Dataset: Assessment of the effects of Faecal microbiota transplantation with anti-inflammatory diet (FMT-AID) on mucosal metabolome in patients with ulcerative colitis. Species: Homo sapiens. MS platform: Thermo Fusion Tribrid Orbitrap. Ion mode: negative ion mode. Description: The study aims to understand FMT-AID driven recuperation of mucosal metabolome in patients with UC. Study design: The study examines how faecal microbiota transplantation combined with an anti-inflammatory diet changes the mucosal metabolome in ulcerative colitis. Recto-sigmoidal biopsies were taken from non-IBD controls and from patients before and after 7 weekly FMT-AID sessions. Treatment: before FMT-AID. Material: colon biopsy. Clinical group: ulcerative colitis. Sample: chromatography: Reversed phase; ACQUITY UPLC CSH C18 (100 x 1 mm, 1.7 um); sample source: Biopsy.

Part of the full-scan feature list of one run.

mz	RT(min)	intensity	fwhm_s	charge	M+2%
430.025	1.06	4.8e4	28	-	-
599.020	1.06	4.7e4	30	-	-
445.087	1.06	4.4e4	7	-	-
401.031	1.06	4.0e4	7	-	-
124.991	1.06	3.4e4	44	-	-
89.250	1.06	3.1e4	25	-	-
605.866	1.06	2.8e4	18	-	-
243.814	1.09	1.8e5	23	-	-
484.988	1.09	1.7e5	23	-	-
303.013	1.09	1.2e5	16	-	-
169.834	1.09	1.1e5	18	-	-
252.974	1.09	1.1e5	16	-	-
98.974	1.09	1.1e5	32	-	-
779.084	1.09	9.9e4	27	-	-
357.013	1.09	9.6e4	28	-	-
381.813	1.09	8.8e4	27	-	-
350.042	1.09	8.3e4	11	-	-
736.990	1.09	8.3e4	27	-	-
238.977	1.09	7.1e4	12	-	-
207.015	1.09	6.7e4	25	-	-
233.835	1.09	6.7e4	7	-	-
332.032	1.09	6.6e4	11	-	-
271.828	1.09	6.5e4	44	-	-
269.880	1.09	6.3e4	7	-	-
159.965	1.09	5.2e4	23	-	-
349.023	1.09	5.2e4	7	-	-
496.004	1.09	5.2e4	25	-	-
232.940	1.09	4.2e4	12	-	-
190.973	1.09	3.8e4	11	-	-
176.940	1.09	3.6e4	9	-	-
295.853	1.09	3.1e4	9	-	-
100.934	1.12	2.2e5	25	-	-
241.817	1.12	2.0e5	21	-	-
144.923	1.12	1.8e5	25	-	-
259.030	1.12	1.6e5	30	-	-
160.941	1.12	1.3e5	32	-	-
167.837	1.12	1.3e5	20	-	-
151.874	1.12	1.2e5	34	-	-
331.948	1.12	7.8e4	11	-	-
357.011	1.12	7.5e4	30	-	-
273.039	1.12	6.5e4	39	-	-
259.876	1.12	6.2e4	11	-	-
369.978	1.12	5.7e4	32	-	-
171.832	1.12	5.0e4	14	-	-
350.951	1.12	4.9e4	12	-	-
415.027	1.12	4.1e4	11	-	-
293.857	1.12	3.8e4	9	-	-
579.075	1.12	3.1e4	16	-	-
156.866	1.15	2.1e5	34	-	-
257.880	1.15	1.0e5	14	-	-
152.035	1.15	1.0e5	7	-	-
146.997	1.15	8.1e4	9	-	-
456.067	1.15	6.9e4	9	-	-
447.032	1.15	5.6e4	34	-	-
221.903	1.15	5.3e4	14	-	-
306.940	1.15	4.2e4	27	-	-
399.011	1.15	3.7e4	30	-	-
389.954	1.15	3.6e4	7	-	-
259.004	1.15	3.0e4	16	-	-
518.000	1.18	2.5e5	11	-	-
560.080	1.18	1.9e5	34	-	-
680.053	1.18	1.8e5	12	-	-
290.037	1.18	1.5e5	39	1	-
615.977	1.18	1.0e5	11	-	-
363.034	1.18	6.8e4	16	-	-
259.036	1.18	5.7e4	36	-	-
136.899	1.18	5.6e4	23	-	-
539.981	1.18	4.9e4	7	-	-
778.031	1.18	4.6e4	11	-	-
380.004	1.18	4.6e4	7	-	-
442.005	1.18	4.3e4	11	-	-
492.044	1.18	4.2e4	9	-	-
138.980	1.18	4.0e4	42	-	-
552.065	1.18	3.5e4	7	-	-
259.041	1.18	3.0e4	11	-	-
259.015	1.21	2.1e5	30	-	-
96.971	1.21	1.8e5	32	-	-
319.812	1.21	1.1e5	28	-	-
252.906	1.21	6.0e4	32	-	-
288.121	1.21	5.6e4	7	-	-
404.027	1.21	5.0e4	9	-	-
532.031	1.21	4.6e4	30	-	-
612.086	1.21	4.1e4	7	-	-
229.083	1.21	3.9e4	9	-	-
126.980	1.21	3.9e4	42	-	-
171.006	1.24	1.9e5	39	-	-
371.016	1.24	1.9e5	37	-	-
297.015	1.24	1.5e5	28	-	-
287.958	1.24	1.0e5	7	-	-
197.895	1.24	7.6e4	23	-	-
456.926	1.24	6.7e4	23	-	-
392.007	1.24	6.4e4	20	-	-
459.032	1.24	5.0e4	28	-	-
194.901	1.24	4.4e4	23	-	-
379.986	1.24	4.0e4	20	-	-
408.993	1.24	3.7e4	35	-	-
399.030	1.24	3.6e4	23	-	-
468.993	1.24	3.3e4	12	-	-
383.810	1.24	2.7e4	14	-	-
208.962	1.27	2.5e5	28	-	-
